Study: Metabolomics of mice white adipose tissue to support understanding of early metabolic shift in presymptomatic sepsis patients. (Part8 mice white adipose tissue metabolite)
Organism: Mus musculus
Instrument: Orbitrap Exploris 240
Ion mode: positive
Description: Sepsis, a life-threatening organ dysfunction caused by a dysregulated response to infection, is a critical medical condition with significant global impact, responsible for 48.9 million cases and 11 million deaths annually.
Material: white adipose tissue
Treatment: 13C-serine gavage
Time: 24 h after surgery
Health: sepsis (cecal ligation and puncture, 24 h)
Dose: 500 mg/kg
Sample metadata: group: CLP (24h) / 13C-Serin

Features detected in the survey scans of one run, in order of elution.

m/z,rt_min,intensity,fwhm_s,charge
164.074,6.57,4.0e5,3,-
367.195,6.57,3.8e5,4,-
541.320,6.57,3.3e5,3,-
591.384,6.57,3.2e5,3,-
320.161,6.57,2.3e5,3,-
403.255,6.57,1.7e5,3,-
332.218,6.58,1.5e6,3,-
757.243,6.58,1.4e6,3,-
757.042,6.58,1.2e6,3,-
620.333,6.58,1.1e6,3,2
519.799,6.58,7.7e5,2,-
662.878,6.58,7.0e5,4,2
757.643,6.58,5.9e5,3,-
326.148,6.58,5.1e5,3,-
946.300,6.58,4.3e5,3,-
357.243,6.58,3.9e5,3,-
541.175,6.58,3.9e5,3,-
541.032,6.58,3.1e5,3,-
201.123,6.58,3.0e5,3,-
946.051,6.58,2.9e5,3,-
364.189,6.58,2.8e5,3,-
570.328,6.58,2.2e5,3,-
415.254,6.58,2.1e5,7,-
260.160,6.59,1.0e6,3,-
243.170,6.59,9.8e5,3,-
359.211,6.59,9.0e5,3,-
318.202,6.59,7.0e5,3,-
327.138,6.59,5.0e5,3,-
610.325,6.59,4.6e5,4,2
282.142,6.59,4.2e5,5,-
869.115,6.59,3.8e5,3,-
687.880,6.59,3.6e5,3,-
187.108,6.59,2.6e5,3,-
419.231,6.59,2.3e5,6,-
489.275,6.60,1.3e6,3,2
690.374,6.60,9.8e5,3,3
500.765,6.60,9.3e5,3,2
772.437,6.60,8.0e5,3,-
171.113,6.60,7.6e5,3,-
772.327,6.60,6.9e5,3,3
399.260,6.60,6.7e5,3,-
772.216,6.60,5.5e5,3,3
772.771,6.60,5.3e5,3,-
868.991,6.60,5.3e5,3,-
314.217,6.60,4.9e5,3,-
558.832,6.60,4.3e5,3,-
773.881,6.60,3.8e5,3,3
522.339,6.60,3.5e5,3,-
199.180,6.60,3.2e5,5,-
868.741,6.60,3.2e5,4,2
782.551,6.60,2.7e5,4,-
643.664,6.60,2.5e5,3,-
840.746,6.60,2.5e5,3,-
577.312,6.60,2.3e5,5,-
879.744,6.60,2.2e5,3,-
879.618,6.60,2.1e5,3,-
651.706,6.60,2.0e5,3,-
671.032,6.60,1.9e5,3,-
456.280,6.60,1.6e5,4,-
519.781,6.61,1.4e6,2,2
324.189,6.61,1.2e6,3,-
490.286,6.61,1.0e6,3,-
511.793,6.61,9.3e5,3,2
358.174,6.61,8.6e5,3,-
368.161,6.61,7.9e5,3,-
331.989,6.61,6.9e5,3,3
650.706,6.61,6.6e5,3,3
782.108,6.61,6.5e5,3,-
288.192,6.61,6.3e5,3,-
782.218,6.61,6.2e5,4,-
781.994,6.61,5.8e5,3,3
256.166,6.61,5.8e5,3,-
393.213,6.61,5.5e5,4,-
644.909,6.61,5.5e5,3,2
774.106,6.61,5.3e5,4,3
782.441,6.61,4.0e5,3,-
362.211,6.61,3.9e5,7,-
247.144,6.61,3.8e5,2,-
773.994,6.61,3.7e5,3,3
670.415,6.61,3.7e5,3,-
507.281,6.61,3.2e5,3,-
430.276,6.61,3.2e5,3,-
550.331,6.61,2.7e5,5,-
634.392,6.61,2.7e5,3,-
497.480,6.61,2.6e5,3,-
346.234,6.61,2.4e5,3,-
581.330,6.61,2.2e5,7,-
804.762,6.61,2.1e5,3,3
316.223,6.62,1.4e6,7,1
187.096,6.62,6.6e5,3,-
574.651,6.62,4.7e5,3,3
739.095,6.62,4.4e5,3,-
634.134,6.62,4.1e5,3,-
478.266,6.62,3.8e5,3,-
495.767,6.62,3.6e5,3,-
171.102,6.62,3.5e5,7,-
781.880,6.62,2.6e5,4,-
389.240,6.62,2.6e5,6,-
568.313,6.62,2.0e5,4,-
629.349,6.62,2.0e5,3,-
233.150,6.64,1.4e6,3,-
518.801,6.64,5.2e5,3,-
824.410,6.64,4.0e5,3,-
709.709,6.64,4.0e5,3,-
169.086,6.64,3.2e5,4,-
407.229,6.64,3.1e5,4,-
213.160,6.64,2.7e5,8,-
870.742,6.64,2.7e5,4,-
710.380,6.64,2.0e5,3,-
627.343,6.64,1.7e5,5,-
377.146,6.65,9.9e5,3,-
515.355,6.65,8.8e5,3,-
671.446,6.65,7.3e5,3,-
669.002,6.65,7.2e5,3,3
436.737,6.65,5.9e5,3,2
381.211,6.65,4.3e5,5,-
548.988,6.65,4.2e5,3,3
680.363,6.65,4.1e5,3,3
356.161,6.65,2.2e5,3,-
586.340,6.65,1.8e5,3,-
652.376,6.65,1.6e5,5,-
642.373,6.66,1.1e6,3,2
646.349,6.66,8.7e5,3,2
318.202,6.66,8.5e5,3,-
350.206,6.66,5.4e5,4,-
486.289,6.66,4.1e5,3,-
635.352,6.66,3.7e5,3,-
530.315,6.66,3.6e5,4,-
754.918,6.66,2.9e5,3,-
423.224,6.66,2.0e5,3,-
417.235,6.66,1.9e5,6,-
395.227,6.67,1.1e6,3,-
598.657,6.67,8.4e5,3,3
665.022,6.67,7.9e5,3,-
443.251,6.67,7.0e5,3,-
203.139,6.67,4.6e5,2,-
691.599,6.67,4.5e5,3,-
338.205,6.67,4.1e5,7,-
340.184,6.67,2.4e5,8,-
403.255,6.67,1.7e5,3,-
346.197,6.68,8.8e5,3,-
534.312,6.68,8.3e5,3,-
692.000,6.68,8.2e5,3,-
692.202,6.68,6.5e5,3,-
597.846,6.68,6.4e5,2,-
691.800,6.68,6.3e5,3,-
715.924,6.68,6.0e5,3,2
504.296,6.68,5.3e5,3,-
697.374,6.68,4.9e5,3,-
385.761,6.68,4.8e5,3,-
633.364,6.68,4.3e5,3,-
696.375,6.68,3.2e5,5,-
546.674,6.68,2.4e5,3,-
466.272,6.68,2.2e5,3,-
745.388,6.68,2.0e5,3,-
674.353,6.68,2.0e5,3,-
86.096,6.69,1.2e6,3,-
914.542,6.69,9.5e5,2,-
914.875,6.69,7.3e5,2,-
146.118,6.69,5.2e5,3,-
626.022,6.69,4.3e5,3,3
601.357,6.69,4.0e5,4,2
701.423,6.69,3.6e5,3,-
714.380,6.69,3.6e5,3,-
480.282,6.69,3.4e5,3,-
239.137,6.69,3.3e5,4,-
483.647,6.69,3.1e5,6,3
416.250,6.69,2.9e5,4,-
757.380,6.69,1.9e5,3,-
724.969,6.69,1.7e5,6,-
700.388,6.70,1.3e6,3,3
711.925,6.70,1.3e6,3,2
267.134,6.70,1.1e6,3,-
263.139,6.70,1.1e6,3,-
360.213,6.70,8.3e5,3,-
872.450,6.70,8.2e5,3,3
221.111,6.70,7.7e5,3,-
654.840,6.70,6.7e5,3,-
375.130,6.70,5.7e5,3,-
612.325,6.70,4.7e5,3,-
654.589,6.70,4.5e5,3,2
358.244,6.70,4.2e5,4,-
487.289,6.70,2.5e5,4,-
143.107,6.70,2.5e5,20,-
332.218,6.71,1.2e6,3,-
651.351,6.71,1.1e6,3,1
336.138,6.71,1.1e6,3,-
674.051,6.71,9.1e5,3,3
412.210,6.71,5.3e5,3,-
556.797,6.71,5.1e5,3,-
360.195,6.71,3.9e5,3,-
692.372,6.71,3.7e5,3,2
681.363,6.71,3.5e5,4,2
267.180,6.71,3.4e5,6,-
675.055,6.71,3.3e5,4,-
375.203,6.71,3.3e5,4,-
554.812,6.71,2.9e5,3,-
549.308,6.71,2.6e5,3,-
884.948,6.71,2.2e5,3,-
165.091,6.71,2.1e5,3,-
442.266,6.71,1.7e5,3,-
257.150,6.72,1.5e6,3,-
247.165,6.72,1.4e6,3,-
275.160,6.72,1.1e6,3,-
617.334,6.72,9.5e5,3,2
527.315,6.72,8.5e5,3,-
594.877,6.72,7.1e5,3,-
73.065,6.72,4.8e5,3,-
167.107,6.72,3.5e5,9,-
732.074,6.72,2.9e5,3,1
185.117,6.72,2.5e5,6,-
687.405,6.74,1.1e6,3,-
713.423,6.74,7.8e5,3,1
275.113,6.74,7.6e5,6,-
223.154,6.74,6.1e5,3,-
417.235,6.74,3.4e5,4,-
393.755,6.74,3.3e5,3,-
394.197,6.74,3.0e5,4,-
705.426,6.74,2.4e5,3,-
658.348,6.74,2.1e5,6,-
357.215,6.75,9.1e5,4,2
352.187,6.75,7.9e5,3,-
366.202,6.75,7.4e5,5,-
407.265,6.75,6.6e5,4,-
648.862,6.75,4.8e5,3,-
227.022,6.75,3.9e5,5,-
315.105,6.75,3.0e5,5,-
619.345,6.75,2.5e5,3,-
388.184,6.75,2.2e5,3,-
267.015,6.75,2.2e5,4,-
263.142,6.76,1.5e6,3,-
336.192,6.76,9.7e5,3,-
514.793,6.76,8.0e5,3,2
340.260,6.76,4.7e5,3,-
685.978,6.76,4.3e5,4,-
405.215,6.76,4.2e5,4,-
206.154,6.76,4.1e5,3,-
380.218,6.76,4.1e5,3,-
584.319,6.76,4.0e5,3,-
132.102,6.76,3.8e5,4,-
123.117,6.76,3.4e5,3,-
107.085,6.76,3.2e5,3,-
646.367,6.76,3.1e5,3,-
243.170,6.76,3.0e5,5,-
665.038,6.76,2.8e5,5,-
783.652,6.76,2.7e5,7,-
620.331,6.76,2.4e5,3,-
613.297,6.77,1.3e6,3,-
707.881,6.77,7.1e5,3,-
708.139,6.77,6.9e5,3,-
707.980,6.77,5.9e5,3,-
701.899,6.77,5.1e5,3,2
731.511,6.77,4.6e5,7,-
685.948,6.77,3.8e5,7,-
656.359,6.77,3.7e5,3,-
665.101,6.77,3.2e5,5,-
117.091,6.77,3.1e5,6,-
310.150,6.77,3.1e5,4,-
391.201,6.77,2.3e5,3,-
731.680,6.77,2.0e5,4,-
580.825,6.78,1.0e6,3,2
86.096,6.78,1.0e6,3,-
362.208,6.78,8.7e5,3,-
731.540,6.78,6.8e5,3,-
707.944,6.78,6.5e5,3,-
435.271,6.78,6.2e5,5,-
561.307,6.78,5.8e5,3,1
625.367,6.78,4.6e5,3,-
688.195,6.78,3.2e5,4,-
532.330,6.78,3.0e5,3,-
215.125,6.78,2.7e5,3,-
429.271,6.79,6.4e5,3,-
659.878,6.79,5.3e5,3,2
233.102,6.79,3.4e5,5,-
664.404,6.79,3.3e5,3,-
834.480,6.79,2.9e5,3,-
686.291,6.79,2.6e5,5,-
572.814,6.80,1.3e6,3,2
423.258,6.80,1.2e6,3,-
689.662,6.80,1.1e6,3,2
689.912,6.80,8.1e5,3,-
550.820,6.80,8.0e5,3,2
193.143,6.80,5.9e5,5,-
689.412,6.80,5.6e5,3,-
271.109,6.80,5.4e5,3,-
707.784,6.80,4.5e5,5,-
698.865,6.80,4.2e5,4,-
687.793,6.80,4.0e5,3,-
699.115,6.80,3.2e5,2,-
834.618,6.80,2.8e5,3,-
146.118,6.80,2.4e5,3,-
665.525,6.80,2.1e5,6,-
277.158,6.81,1.3e6,3,-
394.234,6.81,5.6e5,3,-
199.144,6.81,5.5e5,3,-
203.139,6.81,2.9e5,3,-
318.181,6.82,1.5e6,5,1
501.303,6.82,6.3e5,3,-
709.014,6.82,4.2e5,3,-
101.060,6.82,2.9e5,5,-
127.075,6.82,1.9e5,5,-
731.643,6.82,1.9e5,5,-
389.218,6.83,9.9e5,3,-
433.246,6.83,8.9e5,4,-
423.230,6.83,8.8e5,3,-
428.797,6.83,4.9e5,3,-
455.227,6.83,2.9e5,3,-
417.271,6.83,2.4e5,3,-
696.796,6.85,1.4e6,3,-
696.595,6.85,1.4e6,3,-
185.128,6.85,9.7e5,3,-
557.334,6.85,9.6e5,3,1
696.996,6.85,9.2e5,3,-
188.128,6.85,9.1e5,3,-
719.147,6.85,9.1e5,3,2
696.396,6.85,8.8e5,3,-
870.493,6.85,7.7e5,3,-
580.831,6.85,7.4e5,3,-
580.664,6.85,7.2e5,3,-
719.398,6.85,6.7e5,5,-
870.744,6.85,6.5e5,3,-
572.340,6.85,6.2e5,3,-
715.404,6.85,4.8e5,3,-
498.832,6.85,4.4e5,3,-
780.450,6.85,4.2e5,3,-
718.897,6.85,3.8e5,3,-
152.107,6.85,3.7e5,3,-
580.497,6.85,3.0e5,3,-
153.091,6.85,3.0e5,4,-
125.096,6.85,3.0e5,16,-
707.383,6.85,2.7e5,4,-
958.527,6.85,2.4e5,3,-
107.085,6.85,2.2e5,3,-
522.308,6.86,7.9e5,3,-
302.207,6.86,7.6e5,3,-
409.242,6.86,5.6e5,3,-
95.085,6.86,5.2e5,5,-
697.197,6.86,5.0e5,3,-
123.080,6.86,2.4e5,4,-
741.399,6.87,6.6e5,3,3
649.379,6.87,3.1e5,3,-
430.266,6.87,2.9e5,5,-
403.255,6.87,2.6e5,3,-
452.248,6.87,2.3e5,3,-
84.960,6.87,2.0e5,79,-
158.027,6.87,1.7e5,5,-
155.107,6.88,1.1e6,4,-
226.141,6.88,1.1e6,3,-
652.411,6.88,9.4e5,3,-
550.806,6.88,6.9e5,3,2
752.378,6.88,4.7e5,3,-
372.189,6.88,4.7e5,3,-
173.117,6.88,4.7e5,3,-
194.115,6.88,4.1e5,3,-
109.101,6.89,4.5e5,5,-
191.972,6.89,3.3e5,163,-
364.224,6.90,1.3e6,3,-
373.245,6.90,1.1e6,5,-
359.229,6.90,8.5e5,3,-
571.320,6.90,6.3e5,3,-
200.128,6.91,1.3e6,3,-
680.881,6.91,1.3e6,5,-
680.789,6.91,1.3e6,5,-
660.188,6.91,1.2e6,2,-
332.218,6.91,1.1e6,2,-
712.960,6.91,1.0e6,7,-
702.620,6.91,1.0e6,5,-
713.130,6.91,8.9e5,7,-
778.005,6.91,8.3e5,4,-
726.071,6.91,8.2e5,5,-
648.330,6.91,6.8e5,7,-
407.229,6.91,5.4e5,3,-
702.652,6.92,1.5e6,4,-
702.781,6.92,1.2e6,5,-
702.747,6.92,1.2e6,5,-
726.107,6.92,1.1e6,4,-
690.125,6.92,1.1e6,5,-
548.648,6.92,1.1e6,3,-
690.096,6.92,1.0e6,3,-
737.620,6.92,9.8e5,3,-
792.430,6.92,9.7e5,3,-
680.694,6.92,8.9e5,5,-
331.163,6.92,7.7e5,3,-
713.096,6.92,6.9e5,7,-
726.241,6.92,6.5e5,3,-
777.932,6.92,6.4e5,4,-
548.327,6.92,5.4e5,4,-
267.168,6.93,1.4e6,3,-
737.548,6.93,1.3e6,4,-
680.913,6.93,1.2e6,3,-
146.118,6.93,1.0e6,3,-
725.975,6.93,9.2e5,5,-
362.211,6.93,8.8e5,3,-
660.158,6.93,7.5e5,5,-
725.868,6.93,7.4e5,5,3
713.163,6.93,6.8e5,7,-
737.414,6.93,6.6e5,5,-
640.858,6.93,6.6e5,7,-
751.248,6.93,6.4e5,6,-
203.086,6.93,4.1e5,11,-
